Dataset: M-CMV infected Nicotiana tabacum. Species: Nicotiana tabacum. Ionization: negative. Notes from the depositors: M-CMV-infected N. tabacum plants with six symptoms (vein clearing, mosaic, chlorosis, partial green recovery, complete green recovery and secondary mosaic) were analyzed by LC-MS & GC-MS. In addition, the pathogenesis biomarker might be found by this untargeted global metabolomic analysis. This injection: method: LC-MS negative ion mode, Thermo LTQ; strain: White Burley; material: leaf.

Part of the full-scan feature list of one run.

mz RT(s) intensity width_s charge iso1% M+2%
453.4 339 1.2e3 4 - - -
554.6 339 9.3e2 7 - - -
396.7 340 3.7e3 4 - - -
856.6 340 3.2e3 4 - - -
710.6 340 2.9e3 4 - - -
668.9 340 2.3e3 7 - - -
860.0 340 2.2e3 5 - - -
684.7 340 1.7e3 8 - - -
843.3 340 1.5e3 4 - - -
913.8 340 1.4e3 6 - - -
251.3 340 1.2e3 9 - - -
995.6 340 1.1e3 3 - - -
465.6 340 1.0e3 5 - - -
951.7 340 3.5e3 15 - - -
291.4 340 3.3e3 2 - - -
739.6 340 3.2e3 8 - - -
410.6 340 1.8e3 5 - - -
130.1 340 1.4e3 5 - - -
378.2 340 1.3e3 4 - - -
621.4 340 8.6e2 4 - - -
314.6 340 4.5e3 3 - - -
499.6 340 3.4e3 2 - - -
966.8 340 3.1e3 8 - - -
983.8 340 1.9e3 5 - - -
520.7 340 1.8e3 5 - - -
978.8 340 1.3e3 9 - - -
539.6 340 9.9e2 4 - - -
223.2 341 2.1e3 13 - - -
996.5 341 2.0e3 7 1 75 -
641.4 341 1.6e3 4 - - -
387.2 341 1.5e3 7 - - -
580.4 341 4.0e3 2 - - -
689.5 341 2.9e3 5 1 62 -
965.6 341 2.8e3 13 - - -
703.0 341 2.7e3 6 - - -
432.7 341 2.4e3 2 - - -
969.6 341 2.4e3 5 1 82 -
420.7 341 2.0e3 3 - - -
391.3 341 1.9e3 4 - - -
883.8 341 1.8e3 3 - - -
